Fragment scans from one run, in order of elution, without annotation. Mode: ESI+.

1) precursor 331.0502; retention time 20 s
125.1094;38, 133.9909;35, 150.9771;64, 154.0500;39, 181.0659;75, 197.0575;32, 199.1121;33, 201.0540;32, 209.0227;34, 211.9928;35, 213.0535;38, 216.0212;35, 243.0669;61, 245.0387;32, 251.0338;74, 261.0699;54, 269.0491;31, 277.8195;34, 287.0540;127, 289.0365;44, 305.0659;202, 331.0520;999

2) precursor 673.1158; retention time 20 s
199.9922;57, 204.0251;98, 279.0568;58, 312.9468;32, 315.0785;642, 316.0546;42, 316.0853;56, 316.9198;38, 336.9519;55, 337.0630;804, 338.0598;191, 359.0420;96, 375.0143;64, 381.0247;319, 418.9764;86, 454.9476;69, 456.9608;71, 460.9477;42, 485.0281;35, 595.8913;42, 670.0605;36, 673.1201;999

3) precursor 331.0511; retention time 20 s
121.0143;29, 126.0182;36, 128.0037;71, 143.9977;37, 155.0473;32, 181.0663;35, 201.0518;32, 207.0512;57, 212.9895;38, 213.0500;29, 217.0967;60, 225.0500;59, 237.0249;43, 243.0057;72, 243.0683;101, 251.0362;35, 261.0818;30, 263.0627;40, 287.0527;129, 305.0692;113, 329.0500;30, 331.0509;999

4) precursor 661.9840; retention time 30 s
203.0536;153, 300.9742;75, 304.1110;55, 315.0778;235, 331.0175;61, 353.0303;90, 407.9635;64, 489.9136;101, 521.0339;61, 533.1487;61, 535.9918;116, 547.1246;81, 548.7955;61, 578.0401;72, 587.0179;98, 591.9600;67, 620.8821;67, 621.9481;81, 622.0328;249, 647.1046;58, 659.9795;999

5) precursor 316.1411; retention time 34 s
93.0960;193, 136.0453;229, 136.9354;445, 149.0551;265, 160.0581;542, 194.9507;313, 196.0938;999, 230.1461;253, 234.9817;421, 257.0644;301, 257.9958;373, 273.1465;397

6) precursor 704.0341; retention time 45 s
525.8339;39, 540.8016;42, 563.9412;35, 568.7121;27, 600.9230;30, 636.9507;22, 643.8719;66, 643.9253;32, 644.0090;999, 644.9516;42, 645.0206;174, 645.5004;22, 646.0335;63, 646.0987;40, 686.6617;26

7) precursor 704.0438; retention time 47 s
315.0784;40, 361.9779;27, 502.9550;56, 540.8538;60, 546.9113;27, 597.0581;29, 599.1123;60, 602.0426;37, 603.0317;26, 609.9653;26, 636.9584;30, 644.0082;999, 645.0211;129, 645.0677;40, 646.0102;120, 657.2595;23

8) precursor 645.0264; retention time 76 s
359.9158;514, 420.9858;599, 426.8300;771, 436.9622;571, 460.9042;999, 525.9222;713, 540.9368;942, 542.7775;942

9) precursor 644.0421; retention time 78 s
334.9691;777, 339.0432;962, 378.9614;851, 453.1844;888, 469.1250;814, 478.8028;851, 499.8537;999, 511.9243;814, 520.8665;777, 526.0413;851

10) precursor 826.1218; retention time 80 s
188.0680;210, 205.0944;328, 206.1075;78, 247.9316;62, 249.0623;50, 311.9420;62, 414.9687;40, 415.9651;45, 456.9205;73, 481.4731;57, 507.0635;43, 622.0312;999, 623.0361;73, 626.4210;57, 628.8409;40, 634.8430;69, 643.9947;83, 646.9921;75, 687.3851;49, 688.8952;54, 693.7949;68, 779.8962;57

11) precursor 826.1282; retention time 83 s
146.0599;41, 175.0343;45, 188.0681;277, 205.0933;133, 206.0992;77, 249.0655;39, 279.1183;38, 349.9590;38, 472.9568;38, 476.0115;46, 539.9821;45, 558.0164;42, 621.9066;36, 622.0302;999, 622.9876;56, 623.0378;198, 627.4130;42, 644.0117;39, 645.0764;50, 655.3007;38, 701.4178;60, 772.1814;54

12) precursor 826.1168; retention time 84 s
188.0703;143, 189.0804;75, 205.0619;44, 205.0969;426, 206.1010;82, 229.0716;45, 249.0681;35, 287.9515;57, 310.9164;43, 396.0941;35, 541.0197;35, 588.6951;39, 605.0906;34, 621.3358;36, 621.8826;43, 622.0255;999, 623.0266;187, 624.0540;32, 644.0132;78, 706.7645;29, 755.3884;35, 808.0432;34

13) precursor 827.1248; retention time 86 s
145.0876;30, 175.0324;26, 188.0694;128, 204.0546;35, 205.0968;240, 613.9406;24, 616.9280;34, 620.8564;23, 620.9833;35, 621.1708;21, 622.0299;999, 622.9722;24, 623.0446;74, 624.0359;27, 644.0093;25, 691.0255;22, 691.6586;26, 701.0881;22, 720.4827;26, 728.0498;32, 732.9410;24

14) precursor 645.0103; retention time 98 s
358.9360;110, 565.9146;130, 629.7663;110, 645.0168;999

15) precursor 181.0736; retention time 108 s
113.9638;293, 124.0487;999, 139.9702;323, 159.9722;454

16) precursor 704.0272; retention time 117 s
80.9483;61, 83.0213;55, 288.3232;37, 296.9345;43, 448.7832;57, 497.8673;51, 559.8364;31, 570.3748;63, 573.9590;49, 597.9755;57, 602.0212;47, 611.1554;51, 621.0928;33, 643.7916;41, 643.9413;135, 644.0088;999, 644.7818;41, 645.0115;367, 646.0216;47, 661.3529;35, 661.8059;80

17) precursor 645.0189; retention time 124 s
83.0217;211, 252.9618;236, 255.8724;203, 263.0015;252, 452.8605;138, 500.9314;284, 524.9711;211, 538.0112;390, 568.0791;203, 592.9083;244, 645.0168;999

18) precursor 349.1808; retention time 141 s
235.1049;51, 349.1808;999

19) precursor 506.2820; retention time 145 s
86.0965;270, 110.0765;183, 130.1024;159, 147.0737;304, 170.0549;145, 256.9399;154, 317.1458;159, 322.6878;198, 329.0653;150, 380.7439;145, 394.8746;188, 404.7854;150, 405.9631;145, 423.4475;140, 438.8045;174, 446.8217;183, 459.2535;193, 464.7335;179, 487.3392;203, 497.5578;193, 502.0363;208, 506.2812;999

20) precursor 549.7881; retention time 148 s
110.0712;242, 111.0737;56, 141.1018;71, 159.0906;58, 169.0723;63, 203.0669;54, 262.1129;63, 283.1523;58, 296.1467;88, 324.1463;82, 339.9392;52, 357.1394;69, 368.1772;63, 369.1696;88, 426.8740;56, 469.1415;88, 478.9905;56, 479.2089;97, 490.2429;84, 504.8867;54, 540.8008;54, 549.7892;999

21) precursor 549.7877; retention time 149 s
110.0696;161, 228.1009;65, 292.9807;65, 293.0110;93, 296.1510;161, 297.1557;76, 324.1500;78, 363.0085;72, 394.9763;82, 397.9378;67, 401.3031;59, 404.1599;61, 418.9640;61, 422.9438;63, 446.9623;89, 468.9322;80, 471.0545;54, 472.9152;74, 482.9176;65, 540.2208;54, 540.7823;82, 549.7845;999

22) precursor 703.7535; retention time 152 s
86.1002;74, 144.0757;51, 167.0289;58, 186.0766;152, 206.0875;58, 256.0975;63, 274.0916;143, 285.1319;48, 292.1017;69, 300.1919;55, 384.2581;64, 428.2236;53, 486.7725;48, 498.4307;51, 538.2965;53, 543.3004;98, 608.9941;53, 638.8986;51, 644.0076;999, 645.0182;189, 670.9347;53, 701.8080;77

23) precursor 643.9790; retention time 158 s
200.8602;674, 259.1187;850, 274.8897;799, 367.0537;850, 377.8531;699, 390.8127;724, 411.0647;624, 464.8904;825, 472.0295;425, 500.9024;724, 523.4082;575, 537.9752;774, 557.2046;999, 576.7070;425, 586.9537;674, 588.6904;449, 599.2388;649, 614.3115;624, 619.8405;474

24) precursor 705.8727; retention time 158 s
169.1322;51, 256.0819;56, 274.0880;82, 349.4055;60, 397.0073;56, 421.2545;98, 469.9226;71, 480.9397;69, 491.7603;60, 520.2933;60, 538.8328;58, 588.3447;56, 603.1407;71, 613.6509;69, 622.3466;69, 634.6854;94, 644.0121;999, 644.7683;64, 645.0177;301, 672.9017;56, 681.1068;53, 703.8945;67

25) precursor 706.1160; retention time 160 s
135.0009;65, 169.1324;51, 200.9656;65, 259.9930;51, 300.1869;110, 340.0721;63, 364.8596;67, 367.2004;51, 507.0670;63, 517.1634;61, 519.7755;77, 520.2827;69, 531.1837;65, 562.8219;53, 598.8470;53, 613.9885;106, 643.9359;57, 644.0148;999, 644.9653;57, 645.0154;118, 663.0328;63, 704.3995;67

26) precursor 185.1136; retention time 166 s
84.9572;91, 95.0172;80, 98.9866;54, 163.0616;77, 185.1137;999

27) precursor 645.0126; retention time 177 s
120.9857;671, 143.0571;426, 230.1455;524, 237.9131;557, 254.9580;475, 260.8639;426, 265.1424;606, 286.8512;590, 481.9487;458, 484.8470;410, 495.1297;458, 523.2278;410, 529.8709;590, 535.3760;442, 544.8618;557, 546.8580;557, 563.9441;475, 569.7287;458, 602.0271;475, 622.0208;590, 642.3323;557, 645.0139;999

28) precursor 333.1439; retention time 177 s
141.0734;121, 164.1023;105, 164.9417;77, 165.0178;93, 190.9954;100, 192.0825;125, 225.0655;74, 226.0664;79, 228.0833;79, 241.0947;211, 255.1065;86, 256.1204;84, 273.0324;88, 274.0137;102, 283.1063;613, 285.0770;112, 286.1652;93, 301.1165;999, 302.1301;139, 331.1652;74, 331.2089;576, 333.1470;302

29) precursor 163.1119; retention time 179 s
75.0266;208, 79.0199;354, 84.9669;193, 89.0376;172, 93.0361;172, 104.0092;140, 109.0160;270, 123.0261;140, 125.9915;120, 127.0913;146, 135.0100;156, 137.0515;536, 139.9808;250, 144.0042;99, 144.9924;583, 145.1040;312, 146.0650;114, 149.0652;749, 149.9636;198, 163.1141;999

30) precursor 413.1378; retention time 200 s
142.9383;999, 144.9310;106, 160.9524;62, 201.1676;60, 253.1696;77, 271.1998;42, 272.2054;74, 302.9300;57, 309.0842;62, 311.1833;85, 313.1557;70, 328.7955;51, 335.9052;94, 337.0198;34, 358.0298;77, 372.8884;40

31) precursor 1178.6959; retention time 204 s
129.1012;171, 187.0779;171, 204.0856;517, 217.0847;311, 256.0920;186, 274.0891;999, 275.0941;253, 292.0981;462, 366.1202;154, 463.5669;145, 487.2609;154, 667.4713;154, 1061.2927;157, 1099.6937;215, 1109.1691;221, 1119.3348;171, 1141.6213;183, 1142.1809;276, 1143.0475;151, 1158.5602;148, 1170.1619;232, 1176.9023;180

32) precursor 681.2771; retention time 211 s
186.0587;115, 192.9318;61, 197.0478;78, 213.0946;78, 224.1182;61, 269.0811;57, 283.2381;59, 298.1397;108, 299.1383;999, 301.1566;54, 328.1419;92, 413.1731;61, 421.9464;73, 429.1640;749, 430.1587;269, 508.2240;75, 529.2209;132, 557.8192;87, 562.6907;54, 631.2273;61, 649.2622;106, 664.1550;66

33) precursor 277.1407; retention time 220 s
195.9093;48, 229.9957;40, 230.9491;22, 248.8888;19, 258.2648;35, 262.2227;25, 275.2398;37, 275.2747;169, 275.3109;41, 277.1383;999

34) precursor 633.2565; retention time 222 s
174.0902;41, 205.0991;44, 218.1021;48, 254.1223;49, 256.1180;50, 271.1418;41, 285.1143;48, 290.1233;49, 299.1386;363, 300.0992;65, 300.1415;90, 301.1683;53, 315.1358;46, 319.9126;43, 341.1178;45, 342.9379;51, 365.1610;45, 399.1476;46, 400.1649;46, 429.1577;79, 533.9287;43, 633.2554;999

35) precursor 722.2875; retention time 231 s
213.0976;100, 241.0760;115, 268.1524;127, 271.1359;106, 284.1188;109, 287.1336;194, 299.1407;917, 300.1487;218, 315.8225;118, 346.0949;130, 406.1505;197, 407.1462;191, 415.8343;115, 418.1418;999, 418.8904;139, 419.1475;257, 420.1496;139, 528.9337;142, 544.8304;112, 655.4341;106, 704.2712;291, 705.2861;294

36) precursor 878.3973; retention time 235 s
167.0493;89, 195.0954;95, 226.1541;128, 240.9870;101, 308.1262;999, 309.1240;184, 309.2048;104, 310.8107;98, 334.1694;116, 342.1851;98, 389.9606;89, 440.8615;92, 476.2602;101, 482.9264;95, 588.2703;92, 593.2681;265, 594.2661;324, 627.4556;86, 697.1813;89, 715.8078;92, 811.7513;116, 814.7643;95

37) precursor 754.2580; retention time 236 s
132.9894;103, 191.0798;85, 217.0519;93, 264.8626;105, 268.1090;98, 286.1274;426, 287.1326;125, 299.1376;999, 300.1380;83, 301.1481;88, 322.9272;113, 331.3500;85, 450.1111;453, 451.1101;140, 469.1333;93, 584.1138;98, 584.2598;663, 584.6492;85, 585.2676;396, 592.0768;88, 639.9075;85, 736.2450;85

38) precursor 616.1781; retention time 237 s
80.9469;121, 120.9870;96, 175.9208;98, 190.9743;96, 191.9611;98, 226.9094;93, 233.1381;107, 246.9153;93, 263.9427;87, 265.9291;132, 331.9532;96, 364.8878;90, 398.2913;107, 414.9766;98, 419.0098;110, 455.9845;166, 475.9981;101, 498.1585;79, 500.2831;79, 557.1627;430, 558.1632;175, 616.1808;999

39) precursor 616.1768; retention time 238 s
80.9500;172, 135.0037;128, 211.0604;163, 227.9312;145, 267.9421;163, 283.1672;132, 290.9268;211, 300.8861;150, 318.1103;150, 349.9606;141, 396.0512;145, 422.8680;141, 440.9195;180, 463.8774;163, 471.6933;189, 482.7880;145, 497.9124;229, 540.0199;194, 550.9554;172, 557.1625;264, 614.1818;132, 616.1807;999

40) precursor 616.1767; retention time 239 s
99.9892;116, 190.9780;104, 228.9731;98, 242.9284;107, 257.0188;101, 279.1967;92, 290.9317;101, 294.9000;98, 299.1283;89, 313.1501;180, 332.0406;116, 362.7763;95, 431.9799;95, 432.8232;116, 450.2089;147, 486.8060;98, 488.8914;104, 497.1001;131, 498.1648;147, 517.1783;92, 614.1742;107, 616.1734;999

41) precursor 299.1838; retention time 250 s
212.1274;53, 221.1684;58, 222.1830;78, 252.9274;92, 282.2752;125, 283.1925;92, 297.1297;80, 299.1830;999

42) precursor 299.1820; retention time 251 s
149.0971;67, 181.1474;57, 213.9892;45, 261.1479;57, 263.1932;37, 283.2826;63, 299.1783;999

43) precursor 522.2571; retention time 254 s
113.0423;88, 120.9677;102, 139.1440;84, 142.9368;82, 156.1480;84, 195.0001;72, 195.0262;68, 198.0499;91, 234.9972;72, 311.2336;126, 385.2768;415, 386.2882;107, 461.2044;275, 463.2189;291, 464.2154;142, 475.1895;91, 481.2361;999, 481.5332;77, 482.2303;77, 508.2869;280, 520.3350;224, 522.2557;433

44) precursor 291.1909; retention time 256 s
119.0807;50, 230.9215;55, 233.1259;99, 245.8541;102, 281.8205;42, 291.1927;999

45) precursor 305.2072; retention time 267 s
123.0824;96, 149.0595;87, 159.9087;46, 175.0376;64, 196.0737;90, 204.8852;142, 212.2395;113, 244.9648;84, 245.0742;148, 305.2065;999

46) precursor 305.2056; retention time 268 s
83.0859;769, 150.9372;307, 212.2387;999, 222.7968;672, 303.3124;596

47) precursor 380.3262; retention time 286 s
82.9455;38, 185.0492;62, 221.1873;51, 222.1515;58, 243.0531;58, 281.1353;65, 292.8377;73, 313.0248;45, 317.1513;45, 339.1839;65, 345.2465;51, 365.2845;62, 378.0283;125, 380.3313;999

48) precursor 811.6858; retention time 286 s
125.0024;81, 184.0447;100, 184.0735;999, 262.2560;67, 304.9918;89, 376.2569;81, 387.0449;103, 488.9943;81, 493.9229;111, 516.0635;81, 606.5508;67, 624.0081;92, 657.2541;73, 672.8492;76, 675.7023;73, 720.9152;78, 742.0104;108, 778.1700;81, 794.1379;81, 808.6462;130, 809.6098;78, 811.6853;184

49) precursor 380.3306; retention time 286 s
82.9461;93, 173.9914;97, 221.1977;113, 249.1867;143, 252.1765;83, 256.9177;93, 269.9744;73, 290.1370;107, 297.1158;80, 311.1941;117, 321.1411;53, 332.8651;57, 339.1927;133, 339.2206;127, 357.2294;127, 358.2416;110, 359.1718;97, 361.3127;93, 365.2980;93, 375.2432;120, 380.3317;999

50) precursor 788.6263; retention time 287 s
184.0731;999, 242.8519;44, 311.0035;58, 313.1595;79, 385.0786;67, 421.1193;46, 425.1780;64, 490.3157;44, 501.2863;66, 510.6513;39, 576.8584;54, 581.1581;48, 603.1555;42, 619.1285;52, 623.9227;40, 741.0015;56, 764.4892;42, 775.8401;81, 785.6596;197, 786.6077;122, 786.6556;145, 788.6269;206

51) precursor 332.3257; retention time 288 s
95.0843;630, 120.0903;543, 138.0056;412, 145.1011;977, 165.0906;630, 189.1315;803, 202.8949;630, 240.2689;651, 262.9315;521, 275.1542;999, 284.1230;847

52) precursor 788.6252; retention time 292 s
86.0973;43, 119.0827;62, 133.0843;43, 184.0726;999, 185.0772;80, 186.0772;68, 261.1268;44, 301.1490;67, 412.8407;50, 459.2892;46, 465.1994;43, 523.7180;43, 596.6928;44, 599.0204;46, 610.9758;47, 733.7355;44, 749.0009;75, 785.6597;78, 786.5997;120, 786.6614;52, 786.9385;72, 788.6135;194

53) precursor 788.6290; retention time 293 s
161.0201;51, 184.0720;999, 185.0692;84, 249.1347;43, 262.2499;46, 385.7801;42, 411.7755;44, 422.8701;33, 435.2438;39, 451.7668;35, 455.2122;35, 464.0642;50, 525.7120;37, 578.1693;34, 605.1954;33, 688.9714;40, 702.0283;37, 727.0088;35, 753.0142;42, 785.6442;98, 786.5964;165, 786.6478;57

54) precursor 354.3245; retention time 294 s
101.0409;50, 103.0456;58, 107.0511;66, 114.0792;123, 118.0799;50, 121.0688;54, 130.0722;52, 131.0916;70, 143.0855;42, 147.0830;102, 149.0928;74, 161.1004;56, 162.0995;68, 176.0685;64, 238.8901;58, 298.0041;66, 313.2955;456, 314.2948;72, 319.2630;50, 331.3003;999, 332.3091;161, 349.3065;102

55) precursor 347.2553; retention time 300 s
116.9486;75, 142.0246;51, 147.0005;54, 176.9976;59, 191.1294;59, 201.7837;57, 290.0965;46, 291.1240;88, 302.0196;62, 329.2385;54, 331.9969;113, 345.3398;75, 347.2514;999

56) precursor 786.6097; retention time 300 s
127.0156;23, 184.0712;999, 185.0755;132, 311.9111;24, 317.2017;28, 327.2213;20, 368.7376;23, 386.9815;25, 431.2765;31, 466.1566;23, 485.3111;21, 531.7580;25, 600.2428;22, 644.0121;24, 670.0560;23, 743.3481;20, 749.8967;24, 769.6837;23, 783.6190;32, 783.9081;30, 784.2080;26

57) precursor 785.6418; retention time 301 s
125.0005;50, 184.0729;999, 185.0685;96, 380.9312;25, 397.2293;29, 423.2622;37, 428.8973;27, 467.2430;29, 470.7518;22, 474.7857;23, 475.6962;27, 577.1828;26, 609.1811;22, 627.0088;28, 645.7209;20, 671.1136;23, 700.2953;26, 723.4868;38, 769.6575;22, 782.5024;35, 782.5550;29, 783.1750;41

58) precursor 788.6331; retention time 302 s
86.0985;59, 115.8582;32, 184.0137;32, 184.0709;999, 185.0741;49, 200.9499;27, 209.9152;25, 369.8252;24, 442.9335;28, 477.7449;28, 519.9998;26, 609.0163;29, 617.4830;24, 629.8865;32, 630.4036;29, 683.7246;33, 731.3980;30, 743.6096;28, 785.6534;94, 786.5554;25, 786.6239;103, 786.6891;64

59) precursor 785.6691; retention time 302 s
87.1036;31, 146.9801;26, 184.0730;999, 185.0737;69, 186.0704;26, 206.0506;35, 344.7899;33, 599.1887;28, 614.3558;22, 641.2196;22, 659.8792;25, 697.8938;27, 711.3613;29, 716.4282;28, 744.2856;22, 749.2220;21, 783.5754;34

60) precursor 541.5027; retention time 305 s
80.9515;135, 114.0530;93, 175.1467;96, 185.1299;85, 217.1922;104, 319.2007;119, 335.1444;90, 337.1988;104, 349.0749;87, 357.2320;99, 374.8470;82, 376.1407;85, 387.2050;93, 423.3514;90, 458.9912;102, 492.3988;104, 503.1488;116, 505.3760;104, 521.4197;90, 524.5093;76, 538.4235;161, 541.4986;999

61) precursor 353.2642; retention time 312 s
76.0220;18, 77.0066;21, 85.0498;19, 111.0538;16, 117.0735;38, 129.0748;22, 145.1077;33, 147.0808;16, 147.1064;27, 149.0175;18, 165.0914;27, 165.1115;22, 176.8855;22, 179.1759;16, 241.1847;18, 313.2533;21, 313.2925;91, 314.2896;23, 331.2973;161, 332.2176;18, 336.2916;16, 353.2658;999

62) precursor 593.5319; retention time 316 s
171.0980;73, 239.1797;99, 279.2466;59, 280.2349;85, 295.2296;61, 298.1407;65, 302.8235;73, 331.1211;71, 331.2976;65, 339.2477;73, 463.1036;59, 508.7547;81, 534.3138;59, 554.9496;63, 575.5159;178, 576.5304;77, 577.4110;61, 577.5193;111, 591.3754;65, 591.4603;162, 591.5457;59, 593.5352;999

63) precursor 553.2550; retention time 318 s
119.0863;111, 171.1405;89, 185.8875;159, 219.2056;130, 220.1988;89, 311.3108;102, 314.1154;134, 344.2907;105, 352.2890;89, 353.2686;102, 377.3348;102, 396.9354;108, 419.1682;143, 437.1647;105, 497.3629;89, 510.9086;124, 513.3000;111, 533.2524;108, 550.6193;200, 551.3640;146, 551.6367;204, 553.2550;999

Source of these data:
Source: Homo sapiens
Mass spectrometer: maXis
Project: DrugMetabolism
